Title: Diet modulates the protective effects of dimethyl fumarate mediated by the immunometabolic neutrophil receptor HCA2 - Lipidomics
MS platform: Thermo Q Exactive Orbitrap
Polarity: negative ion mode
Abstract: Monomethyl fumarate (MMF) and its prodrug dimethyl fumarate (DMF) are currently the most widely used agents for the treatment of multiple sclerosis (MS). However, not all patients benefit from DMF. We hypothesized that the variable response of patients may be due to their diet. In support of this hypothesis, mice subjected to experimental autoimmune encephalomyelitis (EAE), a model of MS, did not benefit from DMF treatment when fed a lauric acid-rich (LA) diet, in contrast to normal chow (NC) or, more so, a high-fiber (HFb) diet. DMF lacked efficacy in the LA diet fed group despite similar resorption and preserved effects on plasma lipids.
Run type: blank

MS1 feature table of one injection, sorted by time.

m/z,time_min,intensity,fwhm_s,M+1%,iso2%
1060.761,26.99,1.6e4,15,-,-
1168.783,27.01,2.0e4,16,-,-
483.797,27.01,1.8e4,15,-,-
1207.795,27.03,2.5e4,12,-,-
1114.734,27.03,2.5e4,65,-,-
1295.084,27.03,2.3e4,11,-,-
957.867,27.03,2.2e4,12,-,-
701.445,27.03,2.0e4,65,-,-
864.919,27.03,1.9e4,16,-,-
600.854,27.03,1.6e4,12,-,-
1333.144,27.06,2.0e4,24,-,-
910.676,27.06,1.9e4,13,-,-
699.480,27.06,1.9e4,5,-,-
1299.776,27.10,2.7e4,22,-,-
838.080,27.10,2.4e4,7,-,-
1432.777,27.10,2.4e4,8,-,-
647.861,27.10,2.0e4,19,-,-
729.476,27.12,2.3e4,19,-,-
704.897,27.12,2.1e4,20,-,-
716.461,27.12,2.0e4,33,-,-
966.739,27.12,1.6e4,19,-,-
1182.794,27.15,2.7e4,18,-,-
991.809,27.15,2.6e4,20,-,-
1031.315,27.15,2.4e4,27,-,-
1297.085,27.15,1.9e4,10,-,-
707.429,27.17,2.5e4,39,-,-
1269.053,27.17,2.3e4,21,-,-
1039.816,27.17,2.3e4,6,-,-
1361.175,27.17,2.2e4,27,-,-
889.601,27.17,2.1e4,20,-,-
692.874,27.17,1.9e4,11,-,-
808.837,27.17,1.8e4,13,-,-
845.588,27.17,1.6e4,11,-,-
604.873,27.19,2.4e4,38,-,-
944.661,27.19,2.4e4,20,-,-
519.149,27.19,2.3e4,23,-,-
1265.982,27.19,2.2e4,11,-,-
823.736,27.19,1.6e4,10,-,-
696.877,27.19,1.5e4,14,-,-
983.788,27.21,2.6e4,85,-,-
1052.832,27.21,2.6e4,16,-,-
1274.762,27.21,2.5e4,10,-,-
1241.024,27.21,2.3e4,24,-,-
724.429,27.21,2.2e4,93,-,-
840.791,27.21,2.2e4,7,-,-
353.201,27.21,1.8e4,23,-,-
1206.770,27.21,1.8e4,12,-,-
571.869,27.21,1.6e4,26,-,-
821.841,27.24,2.2e4,22,-,-
379.156,27.24,1.9e4,43,-,-
750.845,27.24,1.7e4,16,-,-
1476.721,27.26,2.5e4,50,-,-
662.418,27.26,2.3e4,16,-,-
812.603,27.26,1.9e4,40,-,-
1174.790,27.28,2.5e4,23,85,-
1138.929,27.28,2.3e4,52,-,-
1251.055,27.28,1.7e4,10,-,-
1022.797,27.31,2.8e4,54,-,-
971.831,27.31,2.8e4,50,-,-
984.841,27.31,2.6e4,59,-,-
480.954,27.31,2.2e4,18,-,-
1243.777,27.31,2.0e4,12,-,-
581.871,27.31,2.0e4,17,-,-
1338.755,27.31,2.0e4,7,-,-
1296.087,27.31,1.9e4,13,-,-
1072.320,27.31,1.8e4,20,-,-
770.093,27.31,1.7e4,9,-,-
876.867,27.33,2.2e4,23,-,-
937.838,27.33,1.9e4,23,-,-
1180.807,27.35,2.0e4,24,-,-
851.825,27.35,1.9e4,8,-,-
838.081,27.35,1.7e4,12,-,-
1093.788,27.35,1.5e4,10,-,-
594.882,27.37,2.6e4,77,-,-
808.881,27.37,2.2e4,10,-,-
861.348,27.37,2.2e4,9,-,-
735.460,27.37,2.2e4,34,-,-
924.787,27.37,1.9e4,36,-,-
746.512,27.39,2.3e4,32,-,-
876.827,27.39,1.8e4,16,-,-
1351.778,27.41,2.6e4,9,-,-
1218.785,27.41,2.5e4,47,-,-
860.567,27.41,2.3e4,27,-,-
1418.239,27.41,2.1e4,31,-,-
435.894,27.41,1.9e4,17,-,-
834.908,27.41,1.7e4,12,-,-
1323.116,27.41,1.7e4,6,-,-
729.512,27.44,2.5e4,15,-,-
944.856,27.44,2.3e4,20,-,-
1406.744,27.44,2.2e4,10,-,-
821.498,27.44,2.0e4,8,-,-
699.479,27.44,1.8e4,19,-,-
957.816,27.44,1.7e4,16,-,-
502.846,27.46,2.4e4,19,-,-
1464.710,27.46,2.1e4,11,-,-
1025.802,27.46,2.1e4,11,-,-
634.889,27.46,1.9e4,11,-,-
783.105,27.46,1.5e4,7,-,-
757.543,27.48,2.0e4,24,-,-
1033.809,27.48,1.7e4,20,-,-
740.894,27.50,2.5e4,103,-,-
1295.083,27.50,2.5e4,27,-,-
595.860,27.50,2.3e4,87,-,-
1192.755,27.50,2.2e4,16,-,-
488.829,27.53,2.5e4,53,-,-
1166.962,27.53,2.5e4,32,-,-
970.339,27.53,2.3e4,26,-,-
1353.751,27.53,2.1e4,10,-,-
639.858,27.53,2.1e4,38,-,-
672.907,27.53,2.0e4,40,-,-
900.649,27.53,2.0e4,23,-,-
1036.814,27.53,2.0e4,20,-,-
889.828,27.55,1.9e4,15,-,-
439.101,27.55,1.4e4,8,-,-
1361.175,27.57,2.7e4,14,-,-
579.873,27.57,2.5e4,142,-,-
976.765,27.57,2.5e4,33,-,-
647.861,27.57,2.1e4,14,-,-
311.202,27.57,2.1e4,55,-,-
1099.869,27.57,2.1e4,15,-,-
808.836,27.57,2.0e4,10,-,-
696.878,27.57,2.0e4,7,-,-
724.840,27.57,1.7e4,18,-,-
916.630,27.60,2.6e4,101,-,-
900.840,27.60,2.0e4,8,-,-
944.661,27.60,2.0e4,15,-,-
496.949,27.60,1.8e4,17,-,-
986.878,27.60,1.7e4,15,-,-
868.358,27.60,1.6e4,11,-,-
869.344,27.60,1.5e4,11,-,-
1251.053,27.62,2.7e4,39,-,-
1241.787,27.62,1.9e4,11,-,-
1138.928,27.64,2.7e4,23,-,-
1351.777,27.64,2.5e4,8,-,-
566.901,27.67,2.1e4,17,-,-
800.370,27.67,1.9e4,13,-,-
553.840,27.67,1.7e4,5,-,-
895.342,27.69,2.5e4,23,-,-
1107.804,27.69,2.5e4,56,-,-
902.896,27.69,2.1e4,20,-,-
865.837,27.69,1.9e4,12,-,-
571.869,27.69,1.7e4,19,-,-
903.845,27.69,1.6e4,8,-,-
1039.817,27.71,2.2e4,22,-,-
963.332,27.71,1.7e4,8,-,-
1270.766,27.73,2.5e4,17,-,-
1432.779,27.73,2.3e4,9,-,-
929.337,27.73,2.3e4,16,-,-
1069.799,27.73,2.1e4,9,-,-
702.105,27.73,1.9e4,22,-,-
861.348,27.73,1.8e4,9,-,-
1109.027,27.73,1.5e4,10,-,-
1285.762,27.75,2.5e4,19,81,-
1135.795,27.75,2.2e4,17,-,-
1269.054,27.75,2.1e4,19,-,-
1073.811,27.75,2.0e4,18,-,-
1106.802,27.75,1.9e4,12,-,-
1003.785,27.75,1.7e4,7,-,-
685.866,27.77,2.2e4,81,-,-
889.829,27.77,2.2e4,7,-,-
695.403,27.77,1.9e4,11,-,-
600.855,27.77,1.7e4,9,-,-
970.885,27.77,1.5e4,15,-,-
603.895,27.77,1.3e4,12,-,-
851.824,27.80,2.1e4,7,-,-
966.739,27.80,1.7e4,12,-,-
1192.755,27.82,2.2e4,15,-,-
566.130,27.82,2.2e4,59,-,-
1260.742,27.82,1.9e4,11,-,-
1337.759,27.84,2.4e4,23,-,-
556.816,27.84,2.1e4,16,-,-
1353.751,27.87,2.4e4,14,-,-
1231.792,27.87,2.3e4,10,-,-
1042.807,27.87,2.3e4,14,-,-
746.512,27.87,2.0e4,12,-,-
1114.735,27.87,2.0e4,46,-,-
1361.174,27.89,2.4e4,39,-,-
1004.332,27.89,2.2e4,23,-,-
840.791,27.89,2.2e4,46,-,-
808.836,27.89,1.8e4,12,-,-
1026.813,27.91,1.6e4,15,-,-
716.461,27.93,2.4e4,21,-,-
1554.736,27.93,2.4e4,28,-,-
1106.314,27.93,2.3e4,22,-,-
904.875,27.93,2.3e4,19,-,-
691.452,27.93,2.3e4,12,-,-
910.676,27.93,2.2e4,20,-,-
902.898,27.93,1.9e4,10,-,-
864.919,27.93,1.8e4,25,-,-
1119.765,27.93,1.8e4,19,-,-
868.357,27.93,1.7e4,11,-,-
869.085,27.93,1.6e4,11,-,-
670.731,27.93,1.5e4,19,-,-
1166.792,27.96,2.7e4,12,-,-
1417.238,27.96,2.5e4,18,-,-
690.413,27.96,2.5e4,89,-,-
790.521,27.96,2.4e4,77,-,-
1295.085,27.96,2.4e4,15,-,-
674.885,27.96,2.3e4,47,-,-
1070.795,27.96,2.3e4,47,-,-
